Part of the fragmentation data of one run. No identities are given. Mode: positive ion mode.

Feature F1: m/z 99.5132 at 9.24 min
DOMINANT [40-100%]	97.0116
INTERMEDIATE [10-40%]	74.9378, 83.9971, 88.0040, 98.0093

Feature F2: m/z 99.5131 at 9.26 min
DOMINANT [40-100%]	97.0093
INTERMEDIATE [10-40%]	74.9368, 79.0013, 88.0067, 96.9838, 97.9964

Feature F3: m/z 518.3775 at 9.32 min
DOMINANT [40-100%]	249.0706, 305.1346, 361.1904, 417.2558, 473.3144, 474.3179
INTERMEDIATE [10-40%]	265.0647, 362.1917, 418.2572, 437.7254, 473.2699, 475.3191, 478.3381, 515.3515, 518.3796
MINOR [0-10%]	306.1473, 491.6978, 516.3582

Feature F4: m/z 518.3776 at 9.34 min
DOMINANT [40-100%]	361.1956, 473.3138, 518.3795
INTERMEDIATE [10-40%]	249.0662, 305.1357, 362.1991, 417.2546, 474.3233, 475.3147, 478.3412, 515.3620, 516.3624
MINOR [0-10%]	86.0964, 157.0524, 205.0665, 251.0015, 363.2291, 419.2701

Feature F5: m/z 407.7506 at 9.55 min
DOMINANT [40-100%]	337.1696
INTERMEDIATE [10-40%]	86.0929, 163.0181, 184.0745, 189.0058, 338.1744, 339.1659, 407.7516
MINOR [0-10%]	153.1303, 167.0038, 169.0105, 182.0324, 183.0373, 185.0140, 223.9971, 335.1607, 341.1594, 366.7496

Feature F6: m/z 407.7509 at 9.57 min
DOMINANT [40-100%]	337.1676
INTERMEDIATE [10-40%]	86.0956, 174.9932, 181.0266, 184.0726, 189.0090, 203.0180, 229.0357, 338.1728, 339.1651, 341.1699, 407.7531
MINOR [0-10%]	83.0901, 125.0000, 163.0179, 226.0483, 360.7013, 386.7269

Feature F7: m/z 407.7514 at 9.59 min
DOMINANT [40-100%]	337.1690
INTERMEDIATE [10-40%]	82.9472, 163.0147, 184.0492, 184.0736, 189.0061, 334.1734, 338.1706, 339.0185, 339.1628, 407.7515
MINOR [0-10%]	131.0034, 140.9876, 185.0150, 187.0049, 203.0212, 253.0775, 372.7115

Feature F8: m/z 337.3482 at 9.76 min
DOMINANT [40-100%]	337.3511
INTERMEDIATE [10-40%]	85.1014, 88.0760
MINOR [0-10%]	107.0654, 109.1023, 164.9647, 167.0366, 175.1167, 184.0734, 194.8881, 211.0204, 272.8177, 279.2383, 291.1235, 297.3413, 318.1804, 334.9332, 335.2971

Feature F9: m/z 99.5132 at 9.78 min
DOMINANT [40-100%]	97.0109
INTERMEDIATE [10-40%]	74.9368, 89.0025, 98.0051

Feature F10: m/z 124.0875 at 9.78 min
DOMINANT [40-100%]	124.0882
INTERMEDIATE [10-40%]	123.0926, 124.0472
MINOR [0-10%]	123.0536, 123.0748

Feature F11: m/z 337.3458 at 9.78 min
DOMINANT [40-100%]	337.3503
INTERMEDIATE [10-40%]	83.0856, 97.0995, 109.1000, 192.0668, 192.9008, 204.0052, 242.9772
MINOR [0-10%]	114.0882, 184.0821, 236.2305, 243.0476, 250.9164, 254.8517, 308.9061, 319.3244, 335.2909, 335.8300

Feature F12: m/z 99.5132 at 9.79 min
DOMINANT [40-100%]	97.0095
INTERMEDIATE [10-40%]	79.9990, 88.0058, 98.0076

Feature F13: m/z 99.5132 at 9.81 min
DOMINANT [40-100%]	88.0056, 92.0076, 97.0057
INTERMEDIATE [10-40%]	94.9430

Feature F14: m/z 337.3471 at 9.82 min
DOMINANT [40-100%]	337.3489
INTERMEDIATE [10-40%]	184.0719
MINOR [0-10%]	81.0682, 85.1032, 95.0860, 109.1004, 125.0037, 169.1934, 272.8860, 290.8799, 295.1183, 298.3016, 315.9939, 318.6577, 318.7412, 320.3354, 321.3163, 335.1743

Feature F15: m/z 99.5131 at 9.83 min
DOMINANT [40-100%]	96.9968, 97.0112
INTERMEDIATE [10-40%]	88.8765, 89.9709, 90.0078

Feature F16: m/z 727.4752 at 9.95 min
DOMINANT [40-100%]	184.0737, 727.4749
INTERMEDIATE [10-40%]	87.0446, 724.9971, 725.5005
MINOR [0-10%]	81.0311, 157.1213, 184.0077, 185.0761, 360.2195, 450.3462, 459.2715, 677.5439, 681.9379, 704.4753, 704.9647, 705.4971, 725.4468

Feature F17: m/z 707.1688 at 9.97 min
DOMINANT [40-100%]	707.1705
INTERMEDIATE [10-40%]	87.0453, 112.0224, 117.0958, 184.0750, 233.1757, 285.0109, 299.0655, 355.0688, 357.0677, 361.0319, 371.1083, 372.1045, 447.1258, 703.5665, 705.4415
MINOR [0-10%]	186.0532, 431.0936

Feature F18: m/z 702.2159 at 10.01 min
DOMINANT [40-100%]	184.0746, 223.0637, 225.0443, 285.0100, 299.0627, 355.0685, 359.0268, 371.1056, 372.1060, 445.1142, 698.4570, 698.9550
INTERMEDIATE [10-40%]	87.0438, 356.0704, 357.0688, 373.0942, 429.0886, 699.4554

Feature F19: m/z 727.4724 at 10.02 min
DOMINANT [40-100%]	184.0736, 727.4752
INTERMEDIATE [10-40%]	724.9946, 725.5023
MINOR [0-10%]	87.0452, 124.9981, 185.0779, 225.1017, 229.1516, 266.1425, 291.0957, 384.7536, 391.8390, 406.7360, 704.4720, 704.9794, 724.8513, 724.8971

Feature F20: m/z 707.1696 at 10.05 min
DOMINANT [40-100%]	87.0456, 184.0744, 286.0090, 373.0897, 707.1697
INTERMEDIATE [10-40%]	225.0680, 226.0390, 233.1727, 287.0067, 292.2236, 299.0667, 300.0677, 371.0988, 395.1372, 429.1183, 703.5641, 704.5884, 705.4402

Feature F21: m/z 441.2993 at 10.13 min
DOMINANT [40-100%]	441.2934
INTERMEDIATE [10-40%]	174.9901, 184.0728, 189.0081, 315.1687, 342.8323, 374.7115, 397.1984
MINOR [0-10%]	132.0044, 166.0255, 185.0098, 205.0149, 247.1049, 339.1723, 345.9099, 365.6846, 421.7837, 439.2884

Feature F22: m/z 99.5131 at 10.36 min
DOMINANT [40-100%]	97.0095, 99.5127
INTERMEDIATE [10-40%]	88.0083, 97.5089

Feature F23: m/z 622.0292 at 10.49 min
DOMINANT [40-100%]	619.3634, 622.0291
INTERMEDIATE [10-40%]	86.0931, 124.9798, 244.9189, 245.9400, 284.8164, 393.9738, 440.3400, 540.0164
MINOR [0-10%]	87.0470, 160.9842, 168.0026, 190.9055, 191.8912, 358.1943, 413.9643, 524.6464

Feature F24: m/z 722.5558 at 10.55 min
DOMINANT [40-100%]	722.5578
INTERMEDIATE [10-40%]	184.0736
MINOR [0-10%]	87.0422, 190.0267, 219.0205, 229.1387, 284.3013, 319.2220, 424.7415, 557.5410, 588.8138, 672.1720, 678.9836, 719.5015, 719.5491, 720.0062, 720.5729, 720.9632

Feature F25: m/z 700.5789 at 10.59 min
DOMINANT [40-100%]	184.0743, 264.2701, 698.4548, 698.9565
INTERMEDIATE [10-40%]	252.2722, 265.2813, 282.2770, 520.5032, 521.4942, 682.5622, 683.5409, 683.5679, 700.5743
MINOR [0-10%]	162.9051, 502.4950, 542.0191, 634.7933, 697.8622

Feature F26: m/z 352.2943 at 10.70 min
DOMINANT [40-100%]	184.0738, 264.2686, 343.2926
INTERMEDIATE [10-40%]	86.0965, 97.0998, 265.2748, 309.0818, 346.8508, 350.2735
MINOR [0-10%]	125.0014, 137.0572, 163.9039, 185.0734, 208.2167, 216.2249, 240.8849, 256.2642, 335.7690

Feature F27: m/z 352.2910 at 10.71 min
DOMINANT [40-100%]	184.0715, 264.2690, 343.2856, 343.7859
INTERMEDIATE [10-40%]	122.1089, 124.9844, 124.9988, 129.1175, 162.9048, 185.0806, 214.0738, 256.2660, 265.2726, 315.2515, 343.1690
MINOR [0-10%]	207.0288, 331.2971, 350.1808

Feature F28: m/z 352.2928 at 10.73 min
DOMINANT [40-100%]	184.0738, 264.2710
INTERMEDIATE [10-40%]	82.0645, 125.0022, 265.2714, 343.2856, 344.2922
MINOR [0-10%]	162.9092, 166.0612, 183.8921, 196.9021, 209.1125, 239.2374, 256.2584, 267.2762, 286.8355, 308.2371, 315.7639

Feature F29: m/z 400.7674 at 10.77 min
DOMINANT [40-100%]	184.0751, 389.2561, 389.7634, 390.2529
INTERMEDIATE [10-40%]	125.0005, 150.0941, 190.9010, 197.0448, 238.0945, 252.0526, 270.0156, 279.2289, 301.1617, 371.2397, 380.2476, 391.2495, 392.2523, 399.2372

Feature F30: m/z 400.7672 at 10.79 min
DOMINANT [40-100%]	184.0744, 389.2597
INTERMEDIATE [10-40%]	185.0744, 222.0469, 258.0087, 302.1665, 320.2031, 353.2961, 371.1012, 371.2468, 380.2477, 389.7622, 390.2650, 391.3217, 392.2553, 399.2428
MINOR [0-10%]	250.0858, 292.1330

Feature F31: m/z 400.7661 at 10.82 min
DOMINANT [40-100%]	184.0723, 371.2446, 380.2552, 389.2588
INTERMEDIATE [10-40%]	214.0424, 294.1783, 295.1672, 302.1567, 335.8185, 353.8354, 371.7475, 387.7556, 389.2247, 389.7697, 390.7339, 391.2647, 392.2541, 399.2414

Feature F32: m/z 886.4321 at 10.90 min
DOMINANT [40-100%]	868.4261, 869.4233
INTERMEDIATE [10-40%]	184.0754, 215.9135, 415.2229, 487.1801, 522.1534, 623.5049, 627.5392, 628.5398, 793.3774, 850.4053, 870.4206, 883.6808, 886.4432
MINOR [0-10%]	283.0562, 580.3621, 718.3121

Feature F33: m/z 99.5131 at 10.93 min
DOMINANT [40-100%]	97.0098
INTERMEDIATE [10-40%]	99.5130

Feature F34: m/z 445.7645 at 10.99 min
DOMINANT [40-100%]	169.0159, 184.0768, 217.0524
INTERMEDIATE [10-40%]	90.9846, 140.0671, 163.0174, 164.9948, 194.9949, 202.9968, 211.0308, 229.9981, 235.0777, 247.0197, 276.8206, 315.0930, 322.1431, 417.7285, 445.7674

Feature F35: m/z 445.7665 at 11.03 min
DOMINANT [40-100%]	86.0986, 115.0572, 124.9961, 184.0785, 189.0089, 190.9990, 211.0364, 215.0271, 249.0456, 443.2917, 443.3589
INTERMEDIATE [10-40%]	173.1944, 193.0125, 218.0295, 225.0159, 275.0531, 277.0744, 385.1694

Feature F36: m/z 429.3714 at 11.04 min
DOMINANT [40-100%]	427.3023, 429.3699
INTERMEDIATE [10-40%]	165.0906, 166.0926, 177.0868, 177.1259
MINOR [0-10%]	135.0767, 142.9902, 165.0725, 184.0654, 187.0021, 189.0079, 193.0557, 233.1499, 253.0857, 280.8204, 303.2239, 401.3482

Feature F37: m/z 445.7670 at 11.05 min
DOMINANT [40-100%]	184.0725
INTERMEDIATE [10-40%]	85.1029, 140.0563, 162.9042, 167.0465, 177.0286, 179.0146, 181.0685, 183.0088, 191.0010, 194.0228, 195.0108, 203.0192, 207.0826, 213.0049, 217.0719, 237.0249, 411.2284

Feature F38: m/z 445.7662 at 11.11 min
DOMINANT [40-100%]	184.0731
INTERMEDIATE [10-40%]	86.1005, 124.9995, 131.0049, 163.0093, 168.9918, 171.0091, 188.9874, 205.0505, 212.0112, 240.0972, 243.0882, 257.0813, 339.1733, 341.1952, 385.1785, 399.2327, 400.7617

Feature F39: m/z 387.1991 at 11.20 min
DOMINANT [40-100%]	387.1996
INTERMEDIATE [10-40%]	185.8942, 385.2496
MINOR [0-10%]	115.9626, 209.1139, 259.1399, 284.1588, 291.1258, 304.7825, 307.2031, 325.1650, 343.1981, 343.7870, 343.9879, 361.8199, 385.0299, 385.2896, 385.3406

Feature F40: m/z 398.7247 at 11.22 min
DOMINANT [40-100%]	396.4161
INTERMEDIATE [10-40%]	147.1165, 164.1472, 184.0730, 199.0327, 200.1984, 203.0263, 214.2175, 215.9524, 218.0547, 239.2391, 361.1784, 381.0956, 389.2294, 389.2600, 389.7578, 390.2602, 396.3195

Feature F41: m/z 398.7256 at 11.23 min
DOMINANT [40-100%]	396.4197
INTERMEDIATE [10-40%]	184.0753, 389.2547
MINOR [0-10%]	113.1367, 115.9653, 133.9743, 166.0755, 184.8878, 185.0148, 190.9040, 200.1974, 210.9116, 230.9440, 337.1074, 361.1685, 389.7602, 390.2488, 397.1781

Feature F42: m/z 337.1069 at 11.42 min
DOMINANT [40-100%]	337.1059
INTERMEDIATE [10-40%]	149.1323, 209.0831, 282.2917, 335.1916, 335.2277
MINOR [0-10%]	140.0668, 141.0139, 187.0272, 217.0666, 240.8507, 241.0917, 275.8548, 319.2547, 319.8484, 328.9056, 335.1725, 335.2671

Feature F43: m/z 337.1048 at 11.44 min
DOMINANT [40-100%]	337.1077
INTERMEDIATE [10-40%]	201.1665, 335.2221
MINOR [0-10%]	165.0565, 234.8979, 296.3344, 297.1644, 319.1628, 329.9356, 335.1611

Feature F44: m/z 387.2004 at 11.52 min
DOMINANT [40-100%]	387.1998
INTERMEDIATE [10-40%]	341.1915, 385.2526
MINOR [0-10%]	136.1022, 185.1191, 213.0466, 214.0798, 226.0284, 263.1446, 300.8037, 311.1301, 327.0881, 332.0922, 347.0886, 358.1381, 361.8172, 371.3150, 385.2917

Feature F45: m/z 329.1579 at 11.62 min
DOMINANT [40-100%]	329.1597
INTERMEDIATE [10-40%]	80.9489, 162.9066, 263.8898, 265.8877, 283.8864, 304.8871, 324.1183
MINOR [0-10%]	190.9660, 212.8905, 232.8754, 244.1216, 245.7996, 256.9545, 270.2869, 281.9099, 286.9074, 287.9149

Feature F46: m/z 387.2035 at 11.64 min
DOMINANT [40-100%]	385.2558, 387.2004
INTERMEDIATE [10-40%]	115.9660, 230.1482, 251.0928, 266.9936, 322.8370, 339.3452, 341.1619, 342.7702, 344.0604, 369.2667, 385.3006
MINOR [0-10%]	80.9403, 100.0799, 201.8549, 215.9671, 353.8404

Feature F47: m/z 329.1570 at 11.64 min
DOMINANT [40-100%]	329.1573
INTERMEDIATE [10-40%]	115.9630, 162.9096, 235.8992, 236.8995, 263.8859, 281.8984, 284.8176
MINOR [0-10%]	135.0107, 149.0656, 163.9059, 172.9916, 195.8980, 237.1521, 258.8843, 282.8306, 283.1432, 308.1802

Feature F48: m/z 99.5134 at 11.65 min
DOMINANT [40-100%]	97.0114, 98.0083
INTERMEDIATE [10-40%]	78.9987, 92.9399

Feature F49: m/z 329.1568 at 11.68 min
DOMINANT [40-100%]	329.1601
INTERMEDIATE [10-40%]	80.9506, 162.9076, 212.8847, 262.8925, 263.8904, 279.9058, 281.9006, 305.9455
MINOR [0-10%]	108.9899, 166.0620, 189.0707, 221.9079, 259.8778, 263.9135, 280.9155, 293.3170, 327.3843

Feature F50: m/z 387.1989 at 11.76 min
DOMINANT [40-100%]	387.1962
INTERMEDIATE [10-40%]	80.9482, 378.0056, 385.2612
MINOR [0-10%]	121.0648, 129.0671, 145.9099, 157.0288, 218.9245, 295.1887, 310.8004, 323.0385, 341.1823, 349.2700, 359.2101, 379.8349, 381.9772, 385.2179

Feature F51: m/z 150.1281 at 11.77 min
DOMINANT [40-100%]	150.1307
INTERMEDIATE [10-40%]	80.9478, 90.9772, 133.9262
MINOR [0-10%]	135.1039

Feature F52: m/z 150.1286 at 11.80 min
DOMINANT [40-100%]	150.1302
INTERMEDIATE [10-40%]	91.0569
MINOR [0-10%]	80.9487, 82.9425, 118.9664, 135.0977

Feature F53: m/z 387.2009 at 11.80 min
DOMINANT [40-100%]	387.2016
INTERMEDIATE [10-40%]	80.9469, 385.2633, 385.2951
MINOR [0-10%]	107.9659, 138.1370, 148.0813, 175.9879, 185.8900, 216.9262, 251.9138, 290.0370, 302.8012, 304.9833, 310.8045, 335.0473, 341.1931, 342.2003

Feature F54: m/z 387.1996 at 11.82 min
DOMINANT [40-100%]	385.2518, 387.2006
INTERMEDIATE [10-40%]	341.1929
MINOR [0-10%]	79.0481, 118.0858, 128.1068, 145.1046, 161.9931, 162.9092, 167.0010, 189.0670, 202.0447, 216.9151, 272.8769, 318.0630, 321.2138, 329.1113, 345.7741

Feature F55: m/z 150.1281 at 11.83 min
DOMINANT [40-100%]	150.1270
MINOR [0-10%]	82.9463

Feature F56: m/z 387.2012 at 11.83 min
DOMINANT [40-100%]	387.2004
INTERMEDIATE [10-40%]	380.0408, 385.1832, 385.2157, 385.2607
MINOR [0-10%]	143.9647, 158.0209, 168.0419, 184.0668, 237.1845, 256.8668, 258.1852, 271.1255, 311.0463, 346.0007, 347.2971, 380.8192, 385.1348

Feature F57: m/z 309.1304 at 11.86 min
DOMINANT [40-100%]	309.1337
INTERMEDIATE [10-40%]	80.9477, 82.9452, 116.9769, 140.9057, 142.8980, 149.1129, 163.0017, 223.0569, 235.9762, 247.0037, 268.2980
MINOR [0-10%]	147.0784, 159.9660, 177.0075, 209.0781, 220.9038, 270.2765

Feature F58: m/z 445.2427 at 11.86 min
DOMINANT [40-100%]	443.3411, 445.2451
INTERMEDIATE [10-40%]	80.9497, 148.0483, 208.8958, 243.0809, 341.1886, 342.1988, 443.2351, 443.2917
MINOR [0-10%]	151.9873, 184.0733, 184.8861, 199.0471, 207.0280, 289.0667, 306.9026, 400.8417

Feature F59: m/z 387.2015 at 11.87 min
DOMINANT [40-100%]	387.1994
INTERMEDIATE [10-40%]	80.9475, 341.1990, 385.2551
MINOR [0-10%]	89.9396, 90.9772, 119.9729, 138.9109, 161.9641, 179.9810, 238.9095, 312.7566, 322.0520, 346.9772, 352.8131, 379.8350, 381.4541, 385.3528

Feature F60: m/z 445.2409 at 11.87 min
DOMINANT [40-100%]	445.2451
INTERMEDIATE [10-40%]	80.9440, 399.2325, 443.3198
MINOR [0-10%]	180.1734, 189.0109, 190.0134, 207.0150, 216.9274, 231.0626, 249.1534, 250.0405, 257.0831, 273.1760, 274.9820, 341.1881, 343.1768, 382.7368

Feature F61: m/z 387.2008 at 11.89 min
DOMINANT [40-100%]	385.2593, 387.1967
INTERMEDIATE [10-40%]	304.9765, 322.7971, 341.1959
MINOR [0-10%]	80.9515, 110.1060, 133.9748, 146.9783, 216.9259, 291.8510, 306.9582, 315.0864, 343.1103, 350.7971, 361.8220, 384.2881, 384.9910

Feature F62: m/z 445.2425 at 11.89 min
DOMINANT [40-100%]	443.3346, 445.2438
INTERMEDIATE [10-40%]	90.9759, 184.0717, 201.9905, 239.9943, 249.1947, 341.1789, 398.8397, 399.2387, 427.3560
MINOR [0-10%]	101.0964, 130.9795, 172.9718, 226.9537, 237.1521, 308.1782, 414.8249

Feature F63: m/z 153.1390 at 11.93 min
DOMINANT [40-100%]	153.1376
INTERMEDIATE [10-40%]	112.0245
MINOR [0-10%]	124.0850, 125.0851

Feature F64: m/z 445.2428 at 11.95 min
DOMINANT [40-100%]	443.3311, 445.2388
INTERMEDIATE [10-40%]	163.0209, 181.0562, 184.0736, 184.8903, 184.9838, 195.1051, 205.9528, 229.0475, 242.8560, 276.7877, 311.3066, 339.1674, 399.2345, 430.3416, 443.2915
MINOR [0-10%]	225.0523

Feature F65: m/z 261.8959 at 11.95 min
DOMINANT [40-100%]	82.9469, 121.0644, 137.0444, 189.0986, 203.8903, 212.8968, 222.9750, 228.8932, 233.9021, 240.8720, 244.1081, 251.9059, 258.8991, 260.1206, 260.2032

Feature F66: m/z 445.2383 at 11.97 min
DOMINANT [40-100%]	445.2427
INTERMEDIATE [10-40%]	399.2417, 443.2787, 443.3438
MINOR [0-10%]	111.0776, 180.9973, 182.9717, 187.9940, 242.8559, 251.0630, 278.8282, 304.0229, 308.9133, 371.3660, 385.0463, 399.1821, 400.7327, 423.7411

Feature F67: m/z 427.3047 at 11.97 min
DOMINANT [40-100%]	427.3047
INTERMEDIATE [10-40%]	82.9478
MINOR [0-10%]	161.9707, 184.0745, 195.7725, 206.1346, 228.2328, 231.0686, 258.8198, 260.9416, 286.8194, 290.8678, 402.9818, 424.4509, 425.2209, 425.2921, 425.4402, 425.4619

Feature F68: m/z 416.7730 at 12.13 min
DOMINANT [40-100%]	80.9488
INTERMEDIATE [10-40%]	90.9773, 184.8914, 374.1742, 415.2284
MINOR [0-10%]	82.9466, 107.9631, 153.9365, 191.9008, 195.1178, 225.0084, 242.8239, 243.0156, 248.1037, 258.8841, 368.1840, 370.2359, 398.2252

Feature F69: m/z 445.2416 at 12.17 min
DOMINANT [40-100%]	445.2463
INTERMEDIATE [10-40%]	107.9643, 443.2925, 443.3294
MINOR [0-10%]	113.0638, 154.0013, 158.9682, 169.0473, 184.0748, 229.0409, 275.0743, 275.1247, 285.8133, 286.7977, 326.9688, 367.8979, 399.2381, 404.9735

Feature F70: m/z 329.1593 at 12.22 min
DOMINANT [40-100%]	329.1578
INTERMEDIATE [10-40%]	80.9485, 158.9681, 159.9722, 162.9141, 210.8885, 222.8809, 226.1052, 244.8842, 253.9043, 263.8925, 281.9012, 284.8186, 285.1802, 288.7331, 302.1852, 302.9376, 327.2078

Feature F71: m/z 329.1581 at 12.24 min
DOMINANT [40-100%]	329.1560
INTERMEDIATE [10-40%]	96.9187, 98.0622, 174.9581, 217.8887, 232.8801, 240.8775, 243.8785, 253.9095, 263.8881, 279.9159, 282.8952
MINOR [0-10%]	104.0264, 124.9355, 165.9246, 281.8999, 310.3156, 327.1814

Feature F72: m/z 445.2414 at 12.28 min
DOMINANT [40-100%]	445.2400
INTERMEDIATE [10-40%]	80.9493, 399.2431, 443.3236
MINOR [0-10%]	109.1027, 138.0668, 150.0531, 158.9664, 184.8940, 213.0125, 264.0642, 278.8335, 302.8407, 344.7676, 393.9784, 400.2382, 406.2328, 415.0252

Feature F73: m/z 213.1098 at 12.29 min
DOMINANT [40-100%]	213.1126
MINOR [0-10%]	82.9463, 106.0622, 151.9485, 153.1637, 188.9653

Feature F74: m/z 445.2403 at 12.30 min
DOMINANT [40-100%]	445.2420
INTERMEDIATE [10-40%]	184.8878, 282.9069, 341.1910, 443.3071, 443.3473
MINOR [0-10%]	140.0688, 149.0256, 206.8782, 240.8597, 255.1643, 276.0591, 359.0240, 362.8074, 392.8536, 429.1064, 443.2305, 443.4279

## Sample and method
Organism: Mus musculus
Acquired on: Bruker impact HD (Q-TOF)
Preparation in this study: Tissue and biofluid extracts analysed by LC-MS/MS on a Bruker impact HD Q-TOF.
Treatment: poly(I:C) (maternal immune stimulation)
Material: serum
Time: embryonic day 17.5
Dataset: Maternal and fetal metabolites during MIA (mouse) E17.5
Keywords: Microbiome, pregnancy, fetomaternal
MassIVE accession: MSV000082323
